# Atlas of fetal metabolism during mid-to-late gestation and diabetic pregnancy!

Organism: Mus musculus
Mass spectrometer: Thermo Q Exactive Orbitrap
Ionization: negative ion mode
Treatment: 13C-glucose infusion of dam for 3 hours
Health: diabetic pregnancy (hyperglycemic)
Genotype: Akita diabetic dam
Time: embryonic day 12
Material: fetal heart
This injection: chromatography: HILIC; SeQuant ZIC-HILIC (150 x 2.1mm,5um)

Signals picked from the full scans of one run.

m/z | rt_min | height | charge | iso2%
171.1377 | 1.65 | 6.9e6 | - | -
205.1586 | 1.65 | 6.4e6 | 1 | -
292.2275 | 1.65 | 5.2e6 | 1 | -
294.2428 | 1.65 | 3.4e6 | 1 | -
355.1670 | 1.65 | 3.3e6 | 1 | -
385.1648 | 1.65 | 2.3e6 | 1 | -
265.1074 | 1.65 | 2.2e6 | 1 | 17
255.1855 | 1.65 | 1.9e6 | - | -
280.3140 | 1.65 | 1.7e6 | - | -
280.2103 | 1.65 | 1.6e6 | - | -
301.0709 | 1.65 | 1.5e6 | - | -
253.1441 | 1.65 | 1.4e6 | - | -
412.1882 | 1.65 | 1.4e6 | 1 | -
276.2328 | 1.65 | 1.3e6 | 1 | 39
269.1391 | 1.65 | 1.3e6 | - | -
255.1247 | 1.65 | 1.0e6 | - | -
340.2482 | 1.65 | 9.2e5 | - | -
283.2085 | 1.65 | 9.0e5 | - | -
280.1400 | 1.65 | 8.6e5 | - | -
183.1378 | 1.65 | 7.6e5 | - | -
313.2375 | 1.65 | 7.6e5 | - | -
280.2983 | 1.65 | 6.3e5 | - | -
70.0660 | 1.65 | 6.0e5 | - | -
283.1368 | 1.65 | 5.2e5 | - | -
322.2381 | 1.65 | 5.0e5 | - | -
373.2948 | 1.65 | 4.8e5 | - | -
403.3056 | 1.65 | 4.7e5 | - | -
227.1085 | 1.65 | 4.7e5 | - | -
371.2791 | 1.65 | 4.4e5 | - | -
278.2610 | 1.65 | 4.0e5 | - | -
463.1644 | 1.65 | 3.6e5 | - | -
421.1544 | 1.65 | 3.4e5 | - | -
528.2707 | 1.65 | 3.0e5 | - | -
139.1114 | 1.65 | 2.9e5 | - | -
85.0280 | 1.65 | 2.8e5 | - | -
432.3397 | 1.65 | 2.7e5 | - | -
157.1220 | 1.70 | 3.4e7 | 1 | -
312.2537 | 1.70 | 8.6e6 | 1 | -
314.2693 | 1.70 | 8.2e6 | 1 | -
310.2381 | 1.70 | 4.8e6 | 1 | -
308.2224 | 1.70 | 2.7e6 | 1 | -
226.2167 | 1.70 | 2.3e6 | 1 | -
401.1594 | 1.70 | 2.0e6 | 1 | -
211.1328 | 1.70 | 1.1e6 | - | -
306.2064 | 1.70 | 1.0e6 | - | -
198.1852 | 1.70 | 8.7e5 | - | -
500.2766 | 1.70 | 8.6e5 | 1 | -
169.1220 | 1.70 | 7.0e5 | - | -
341.2429 | 1.70 | 6.3e5 | - | -
145.0492 | 1.70 | 6.0e5 | - | -
213.1485 | 1.70 | 5.8e5 | - | -
315.1959 | 1.70 | 5.6e5 | - | -
280.3269 | 1.70 | 5.2e5 | - | -
333.2063 | 1.70 | 5.1e5 | - | -
290.2119 | 1.70 | 4.8e5 | - | -
412.1753 | 1.70 | 4.5e5 | - | -
327.2171 | 1.70 | 4.2e5 | - | -
210.1489 | 1.70 | 3.9e5 | - | -
287.2219 | 1.70 | 3.5e5 | - | -
299.2217 | 1.70 | 3.3e5 | - | -
215.1642 | 1.70 | 3.1e5 | - | -
371.1126 | 1.70 | 3.0e5 | - | -
401.1229 | 1.70 | 2.7e5 | - | -
524.2764 | 1.70 | 2.7e5 | - | -
235.1696 | 1.70 | 2.3e5 | - | -
143.1063 | 1.75 | 5.2e7 | 1 | -
417.1544 | 1.75 | 1.2e7 | 1 | 4
233.0758 | 1.75 | 4.7e6 | 2 | -
165.0395 | 1.75 | 2.9e6 | - | -
155.1063 | 1.75 | 2.1e6 | - | -
326.2326 | 1.75 | 1.3e6 | - | -
199.1328 | 1.75 | 7.7e5 | - | -
324.2174 | 1.75 | 6.4e5 | - | -
227.1279 | 1.75 | 6.2e5 | - | -
280.2014 | 1.75 | 5.6e5 | - | -
329.2323 | 1.75 | 5.5e5 | - | -
280.2510 | 1.75 | 5.5e5 | - | -
584.3555 | 1.75 | 4.9e5 | - | -
286.2734 | 1.75 | 4.7e5 | - | -
330.2641 | 1.75 | 3.8e5 | - | -
460.1598 | 1.75 | 3.8e5 | - | -
339.2643 | 1.75 | 3.8e5 | - | -
346.2146 | 1.75 | 3.5e5 | - | -
582.3394 | 1.75 | 3.5e5 | - | -
485.4058 | 1.75 | 3.4e5 | - | -
604.3240 | 1.75 | 2.9e5 | - | -
149.0230 | 1.75 | 2.8e5 | - | -
322.2014 | 1.75 | 2.6e5 | - | -
269.1750 | 1.75 | 2.5e5 | - | -
257.1386 | 1.75 | 2.5e5 | - | -
163.0751 | 1.79 | 6.9e6 | 1 | -
148.9511 | 1.79 | 5.6e6 | - | -
328.2483 | 1.79 | 4.8e6 | 1 | -
467.1588 | 1.79 | 1.5e6 | 1 | -
242.1753 | 1.79 | 1.4e6 | - | -
141.0906 | 1.79 | 1.3e6 | - | -
433.1492 | 1.79 | 6.5e5 | - | -
185.1171 | 1.79 | 6.4e5 | - | -
99.0437 | 1.79 | 5.9e5 | - | -
162.0182 | 1.79 | 4.8e5 | - | -
